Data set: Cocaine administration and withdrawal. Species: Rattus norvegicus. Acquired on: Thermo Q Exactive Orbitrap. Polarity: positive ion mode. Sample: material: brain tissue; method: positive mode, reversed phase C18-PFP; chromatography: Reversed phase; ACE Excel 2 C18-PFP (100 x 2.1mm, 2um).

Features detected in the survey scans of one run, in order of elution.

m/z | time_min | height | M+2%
385.1 | 1.32 | 3.1e4 | -
425.7 | 1.33 | 7.9e4 | 16
918.1 | 1.33 | 5.6e4 | -
329.3 | 1.33 | 3.3e4 | -
364.1 | 1.33 | 3.8e4 | -
421.2 | 1.33 | 3.3e4 | -
269.2 | 1.34 | 4.7e4 | -
261.3 | 1.34 | 4.0e4 | -
326.1 | 1.35 | 1.4e5 | -
206.2 | 1.35 | 5.4e4 | -
400.1 | 1.35 | 4.6e4 | -
278.1 | 1.35 | 1.0e5 | -
201.2 | 1.35 | 5.6e4 | -
255.2 | 1.35 | 4.5e4 | -
361.1 | 1.36 | 1.2e5 | 12
255.4 | 1.36 | 5.6e4 | -
168.2 | 1.36 | 4.1e4 | -
319.3 | 1.36 | 3.1e4 | -
174.2 | 1.37 | 1.3e5 | -
510.1 | 1.37 | 4.9e4 | -
439.9 | 1.37 | 4.6e4 | -
101.2 | 1.37 | 4.3e4 | -
530.2 | 1.37 | 3.6e4 | -
314.2 | 1.37 | 3.3e4 | -
383.1 | 1.37 | 9.2e4 | -
180.2 | 1.37 | 8.6e4 | -
331.0 | 1.37 | 4.5e4 | -
141.2 | 1.37 | 3.8e4 | -
236.1 | 1.37 | 3.8e4 | -
353.2 | 1.37 | 3.7e4 | -
293.6 | 1.37 | 3.6e4 | -
354.0 | 1.37 | 3.3e4 | -
321.8 | 1.37 | 2.9e4 | -
324.9 | 1.37 | 2.8e4 | -
218.1 | 1.38 | 7.4e4 | -
258.1 | 1.38 | 7.2e4 | -
226.2 | 1.38 | 4.3e4 | -
322.8 | 1.38 | 4.0e4 | -
311.0 | 1.38 | 3.7e4 | -
217.1 | 1.38 | 3.4e4 | -
189.1 | 1.38 | 2.8e4 | -
357.1 | 1.39 | 6.4e4 | -
288.4 | 1.39 | 6.4e4 | -
96.2 | 1.39 | 5.0e4 | -
305.3 | 1.39 | 3.7e4 | -
221.2 | 1.39 | 3.5e4 | -
346.1 | 1.40 | 1.2e5 | -
259.1 | 1.40 | 7.1e4 | -
230.2 | 1.40 | 4.8e4 | -
165.1 | 1.40 | 3.2e4 | -
492.1 | 1.40 | 3.1e4 | -
260.2 | 1.41 | 1.2e5 | -
164.1 | 1.41 | 1.1e5 | -
288.9 | 1.41 | 5.0e4 | -
208.1 | 1.41 | 4.8e4 | -
397.1 | 1.41 | 3.8e4 | -
209.9 | 1.41 | 3.5e4 | -
162.0 | 1.41 | 1.3e5 | -
359.9 | 1.41 | 6.6e4 | -
343.2 | 1.41 | 4.8e4 | -
175.1 | 1.42 | 8.7e4 | -
117.2 | 1.42 | 3.7e4 | -
219.2 | 1.42 | 2.9e4 | -
176.2 | 1.43 | 4.0e4 | -
211.0 | 1.43 | 3.5e4 | -
95.8 | 1.43 | 4.8e4 | -
247.0 | 1.43 | 3.3e4 | -
501.1 | 1.44 | 1.0e5 | -
700.1 | 1.44 | 5.5e4 | -
671.0 | 1.44 | 5.0e4 | -
294.2 | 1.44 | 4.5e4 | -
406.2 | 1.44 | 3.5e4 | -
191.9 | 1.45 | 9.8e4 | -
446.2 | 1.45 | 5.0e4 | -
203.2 | 1.45 | 4.6e4 | -
503.1 | 1.45 | 4.2e4 | -
448.2 | 1.45 | 3.6e4 | -
334.1 | 1.45 | 2.9e4 | -
406.8 | 1.45 | 1.2e5 | -
275.3 | 1.45 | 7.8e4 | -
511.9 | 1.45 | 5.8e4 | -
389.8 | 1.45 | 4.5e4 | -
341.6 | 1.45 | 4.4e4 | -
245.0 | 1.45 | 4.2e4 | -
237.2 | 1.45 | 4.0e4 | -
299.8 | 1.46 | 3.0e4 | -
347.7 | 1.46 | 2.9e4 | -
288.3 | 1.47 | 4.6e4 | -
235.2 | 1.47 | 4.6e4 | -
486.9 | 1.47 | 4.3e4 | -
593.0 | 1.47 | 3.5e4 | -
566.8 | 1.48 | 6.3e4 | -
413.1 | 1.48 | 5.4e4 | -
819.2 | 1.49 | 9.0e4 | -
431.1 | 1.49 | 8.3e4 | -
329.1 | 1.49 | 7.9e4 | -
804.6 | 1.49 | 7.4e4 | -
176.1 | 1.49 | 4.5e4 | -
665.0 | 1.49 | 4.1e4 | 18
138.2 | 1.49 | 8.4e4 | -
563.9 | 1.49 | 4.4e4 | -
564.7 | 1.50 | 8.3e4 | -
401.1 | 1.50 | 6.5e4 | -
375.1 | 1.51 | 1.0e5 | -
191.9 | 1.51 | 8.4e4 | -
248.3 | 1.51 | 2.9e4 | -
262.1 | 1.52 | 1.3e5 | -
438.1 | 1.52 | 5.1e4 | -
380.0 | 1.52 | 5.0e4 | -
276.0 | 1.53 | 1.0e5 | -
257.2 | 1.53 | 7.9e4 | -
510.0 | 1.53 | 6.4e4 | -
397.2 | 1.53 | 7.2e4 | -
255.4 | 1.53 | 5.7e4 | -
553.4 | 1.54 | 5.7e4 | -
223.2 | 1.54 | 4.5e4 | -
281.2 | 1.55 | 6.0e4 | -
379.4 | 1.55 | 4.4e4 | -
95.6 | 1.55 | 3.4e4 | -
568.6 | 1.55 | 3.3e4 | -
415.4 | 1.55 | 3.0e4 | -
203.1 | 1.55 | 3.0e4 | -
467.3 | 1.55 | 2.8e4 | -
253.0 | 1.55 | 7.7e4 | -
405.4 | 1.55 | 5.6e4 | -
140.2 | 1.55 | 5.5e4 | -
202.0 | 1.55 | 3.9e4 | -
302.9 | 1.55 | 3.3e4 | -
117.2 | 1.56 | 3.5e4 | -
271.1 | 1.57 | 6.9e4 | -
96.1 | 1.57 | 4.6e4 | -
572.5 | 1.57 | 3.2e4 | -
429.7 | 1.57 | 3.2e4 | -
127.2 | 1.57 | 5.6e4 | -
270.0 | 1.57 | 5.0e4 | -
404.1 | 1.57 | 4.8e4 | -
237.2 | 1.57 | 3.9e4 | -
125.1 | 1.57 | 3.0e4 | -
211.3 | 1.58 | 4.6e4 | -
503.8 | 1.58 | 3.3e4 | -
243.3 | 1.59 | 7.7e4 | -
456.0 | 1.59 | 7.7e4 | -
485.4 | 1.59 | 7.5e4 | -
504.5 | 1.59 | 5.1e4 | -
361.3 | 1.59 | 4.1e4 | -
586.5 | 1.59 | 3.5e4 | -
226.2 | 1.59 | 4.4e4 | -
489.9 | 1.59 | 3.9e4 | -
378.0 | 1.60 | 4.6e4 | -
162.0 | 1.60 | 8.5e4 | -
216.2 | 1.60 | 4.4e4 | -
221.2 | 1.60 | 4.3e4 | -
466.7 | 1.60 | 3.1e4 | -
310.2 | 1.61 | 4.8e4 | -
259.2 | 1.62 | 5.3e4 | -
654.8 | 1.62 | 3.5e4 | -
253.2 | 1.62 | 6.4e4 | -
335.4 | 1.62 | 3.6e4 | -
389.1 | 1.62 | 3.4e4 | -
239.2 | 1.62 | 3.3e4 | -
455.3 | 1.63 | 5.3e4 | -
339.2 | 1.63 | 3.1e4 | -
227.6 | 1.64 | 8.1e4 | -
427.2 | 1.64 | 5.6e4 | -
569.1 | 1.64 | 3.7e4 | 17
95.6 | 1.64 | 3.4e4 | -
264.2 | 1.64 | 3.4e4 | -
342.1 | 1.64 | 3.3e4 | -
311.2 | 1.64 | 3.2e4 | -
214.3 | 1.64 | 3.2e4 | -
293.1 | 1.66 | 5.0e4 | -
298.2 | 1.66 | 3.9e4 | -
302.2 | 1.66 | 3.8e4 | -
283.1 | 1.66 | 3.1e4 | -
479.5 | 1.67 | 5.5e4 | -
218.1 | 1.67 | 3.6e4 | -
360.1 | 1.67 | 2.9e4 | -
179.2 | 1.68 | 1.0e5 | -
412.0 | 1.68 | 8.5e4 | -
315.2 | 1.68 | 3.7e4 | -
393.0 | 1.68 | 3.7e4 | -
319.3 | 1.68 | 7.6e4 | -
279.2 | 1.68 | 5.8e4 | -
404.2 | 1.69 | 8.1e4 | -
405.2 | 1.69 | 4.5e4 | -
339.1 | 1.69 | 3.5e4 | -
217.1 | 1.70 | 7.0e4 | -
423.3 | 1.70 | 6.2e4 | -
498.5 | 1.70 | 4.9e4 | -
398.2 | 1.70 | 3.7e4 | -
396.2 | 1.70 | 3.6e4 | -
563.9 | 1.70 | 3.3e4 | -
366.1 | 1.71 | 1.1e5 | -
413.1 | 1.71 | 7.1e4 | -
100.2 | 1.71 | 5.2e4 | -
414.2 | 1.71 | 3.9e4 | -
192.2 | 1.72 | 7.0e4 | -
578.3 | 1.72 | 2.9e4 | -
506.7 | 1.72 | 2.9e4 | -
353.0 | 1.73 | 8.8e4 | -
485.3 | 1.73 | 6.5e4 | -
243.9 | 1.73 | 6.3e4 | -
269.1 | 1.73 | 6.1e4 | -
579.0 | 1.73 | 3.0e4 | -
241.2 | 1.73 | 2.9e4 | -
456.9 | 1.73 | 3.9e4 | -
526.0 | 1.73 | 3.5e4 | -
249.1 | 1.74 | 1.0e5 | -
525.2 | 1.75 | 4.2e4 | -
282.9 | 1.75 | 1.0e5 | -
216.1 | 1.75 | 9.4e4 | -
301.0 | 1.75 | 8.7e4 | -
96.0 | 1.75 | 8.3e4 | -
519.9 | 1.75 | 5.9e4 | -
346.1 | 1.75 | 3.9e4 | -
201.1 | 1.76 | 7.1e4 | -
184.1 | 1.77 | 4.1e4 | -
358.1 | 1.77 | 2.9e4 | -
220.1 | 1.78 | 5.1e4 | -
228.1 | 1.78 | 3.8e4 | -
455.1 | 1.78 | 3.5e4 | -
305.4 | 1.78 | 3.3e4 | -
237.1 | 1.79 | 3.7e4 | -
178.1 | 1.80 | 3.6e4 | -
610.2 | 1.80 | 4.6e4 | 13
185.2 | 1.81 | 6.9e4 | -
457.9 | 1.81 | 5.7e4 | -
204.2 | 1.81 | 4.7e4 | -
214.1 | 1.81 | 3.4e4 | -
610.6 | 1.81 | 3.3e4 | -
505.9 | 1.82 | 5.2e4 | -
161.3 | 1.82 | 3.9e4 | -
257.1 | 1.82 | 1.3e5 | -
251.2 | 1.82 | 1.0e5 | -
385.0 | 1.82 | 6.8e4 | -
532.6 | 1.84 | 6.5e4 | -
218.1 | 1.84 | 6.0e4 | -
128.2 | 1.84 | 1.1e5 | -
317.9 | 1.84 | 9.5e4 | -
452.1 | 1.84 | 4.0e4 | -
319.2 | 1.84 | 3.7e4 | -
336.3 | 1.84 | 3.3e4 | -
746.0 | 1.84 | 3.3e4 | -
129.2 | 1.84 | 3.3e4 | -
287.1 | 1.84 | 3.0e4 | -
374.0 | 1.84 | 2.9e4 | -
96.0 | 1.85 | 9.2e4 | -
234.0 | 1.85 | 6.9e4 | -
144.3 | 1.85 | 6.0e4 | -
171.2 | 1.85 | 4.7e4 | -
165.0 | 1.85 | 3.0e4 | -
259.2 | 1.86 | 2.9e4 | -
309.8 | 1.86 | 7.7e4 | -
264.0 | 1.86 | 5.0e4 | -
302.3 | 1.86 | 4.0e4 | -
243.4 | 1.87 | 1.4e5 | -
296.9 | 1.87 | 4.1e4 | -
713.7 | 1.87 | 4.1e4 | -
226.1 | 1.87 | 4.0e4 | -
485.4 | 1.87 | 3.8e4 | -
341.4 | 1.87 | 2.9e4 | -
363.7 | 1.88 | 5.8e4 | -
311.0 | 1.88 | 3.4e4 | -
225.1 | 1.88 | 1.1e5 | -
246.2 | 1.88 | 6.2e4 | -
450.5 | 1.89 | 3.8e4 | -
681.9 | 1.90 | 6.1e4 | -
404.2 | 1.90 | 1.3e5 | 21
203.2 | 1.90 | 6.3e4 | -
413.2 | 1.90 | 3.7e4 | -
260.1 | 1.90 | 3.3e4 | -
221.2 | 1.91 | 4.6e4 | -
251.3 | 1.91 | 4.4e4 | -
524.9 | 1.91 | 3.2e4 | -
403.4 | 1.91 | 3.1e4 | -
398.1 | 1.91 | 2.8e4 | -
418.2 | 1.92 | 1.1e5 | 23
216.3 | 1.92 | 3.0e4 | -
436.1 | 1.92 | 3.4e4 | -
478.8 | 1.93 | 9.2e4 | -
455.5 | 1.93 | 9.0e4 | -
856.2 | 1.93 | 3.2e4 | 27
479.5 | 1.93 | 3.0e4 | -
257.1 | 1.94 | 1.4e5 | -
352.1 | 1.94 | 9.2e4 | -
551.0 | 1.94 | 8.9e4 | -
210.1 | 1.94 | 7.6e4 | -
423.3 | 1.94 | 3.0e4 | -
227.1 | 1.94 | 2.8e4 | -
194.2 | 1.94 | 7.3e4 | -
504.0 | 1.94 | 5.4e4 | -
192.2 | 1.94 | 3.1e4 | -
536.7 | 1.95 | 1.1e5 | 18
362.1 | 1.95 | 3.6e4 | -
579.9 | 1.95 | 2.9e4 | -
195.1 | 1.96 | 9.8e4 | -
212.1 | 1.96 | 9.6e4 | -
382.2 | 1.96 | 6.3e4 | -
542.3 | 1.96 | 5.7e4 | -
501.0 | 1.96 | 5.4e4 | -
535.9 | 1.96 | 4.1e4 | -
449.2 | 1.96 | 4.1e4 | -
463.7 | 1.96 | 3.4e4 | -
189.1 | 1.96 | 5.2e4 | -
343.0 | 1.97 | 7.6e4 | -
281.2 | 1.97 | 3.4e4 | -
298.2 | 1.97 | 3.1e4 | -
252.2 | 1.97 | 3.0e4 | -
133.1 | 1.97 | 1.2e5 | -
150.1 | 1.97 | 9.8e4 | -
246.2 | 1.97 | 4.6e4 | -
219.2 | 1.97 | 3.8e4 | -
526.6 | 1.97 | 3.6e4 | -
682.0 | 1.97 | 3.5e4 | -
514.0 | 1.97 | 3.1e4 | -
351.4 | 1.97 | 3.0e4 | -
402.5 | 1.98 | 4.4e4 | -
264.0 | 1.98 | 3.7e4 | -
467.6 | 1.98 | 2.9e4 | -
445.4 | 1.99 | 3.3e4 | -
434.9 | 2.00 | 4.1e4 | -
446.0 | 2.00 | 4.1e4 | -
434.1 | 2.00 | 3.2e4 | -
260.1 | 2.00 | 3.2e4 | -
319.1 | 2.00 | 5.6e4 | -
336.4 | 2.00 | 3.3e4 | -
290.0 | 2.00 | 3.3e4 | -
242.2 | 2.01 | 7.9e4 | -
492.2 | 2.01 | 6.7e4 | -
463.3 | 2.01 | 4.3e4 | -
524.9 | 2.01 | 3.3e4 | -
280.2 | 2.01 | 2.9e4 | -
602.2 | 2.02 | 4.2e4 | -
699.2 | 2.02 | 2.9e4 | -
520.0 | 2.02 | 1.0e5 | -
451.5 | 2.02 | 9.8e4 | -
238.3 | 2.02 | 6.4e4 | -
537.1 | 2.02 | 4.2e4 | -
601.5 | 2.02 | 3.8e4 | -
237.3 | 2.02 | 3.3e4 | -
361.3 | 2.02 | 3.2e4 | -
576.8 | 2.03 | 3.2e4 | -
714.3 | 2.04 | 1.1e5 | -
95.7 | 2.04 | 6.4e4 | -
379.0 | 2.04 | 5.5e4 | -
631.2 | 2.04 | 5.5e4 | -
732.0 | 2.04 | 4.7e4 | -
731.3 | 2.04 | 3.0e4 | -
458.0 | 2.04 | 2.9e4 | -
465.7 | 2.04 | 2.9e4 | -
698.8 | 2.04 | 9.3e4 | -
380.3 | 2.04 | 7.5e4 | -
767.9 | 2.04 | 5.5e4 | -
373.3 | 2.04 | 3.9e4 | -
489.0 | 2.04 | 3.5e4 | -
442.8 | 2.04 | 3.0e4 | -
512.2 | 2.05 | 8.6e4 | -
384.7 | 2.05 | 7.9e4 | -
201.1 | 2.05 | 5.9e4 | -
428.0 | 2.05 | 5.4e4 | -
458.3 | 2.05 | 3.3e4 | -
432.2 | 2.05 | 3.2e4 | -
309.4 | 2.05 | 2.9e4 | -
590.1 | 2.05 | 2.9e4 | -
386.2 | 2.06 | 1.0e5 | -
212.1 | 2.06 | 9.9e4 | -
209.2 | 2.06 | 9.4e4 | -
578.3 | 2.06 | 6.4e4 | -
364.2 | 2.06 | 5.7e4 | -
579.1 | 2.06 | 4.6e4 | 20
630.5 | 2.06 | 4.3e4 | -
452.4 | 2.06 | 3.6e4 | -
363.6 | 2.06 | 3.4e4 | -
341.3 | 2.06 | 3.2e4 | -
511.3 | 2.06 | 3.0e4 | -
231.1 | 2.06 | 3.0e4 | -
232.1 | 2.07 | 8.0e4 | -
229.1 | 2.07 | 7.7e4 | -
210.1 | 2.07 | 7.5e4 | -
351.4 | 2.07 | 5.1e4 | -
233.2 | 2.07 | 4.0e4 | -
213.1 | 2.07 | 3.4e4 | -
418.0 | 2.07 | 1.1e5 | -
264.1 | 2.07 | 4.2e4 | -
629.1 | 2.07 | 3.2e4 | -
451.3 | 2.07 | 3.0e4 | -
419.9 | 2.08 | 9.9e4 | -
551.0 | 2.08 | 5.7e4 | -
429.2 | 2.08 | 3.9e4 | -
315.2 | 2.08 | 3.0e4 | -
261.1 | 2.09 | 4.6e4 | -
293.3 | 2.09 | 4.1e4 | -
591.1 | 2.10 | 3.8e4 | -
238.3 | 2.11 | 1.1e5 | -
416.7 | 2.11 | 5.8e4 | -
237.3 | 2.11 | 4.6e4 | -
555.4 | 2.11 | 5.3e4 | 16
240.2 | 2.11 | 4.0e4 | -
679.1 | 2.11 | 3.5e4 | -
645.7 | 2.11 | 2.9e4 | -
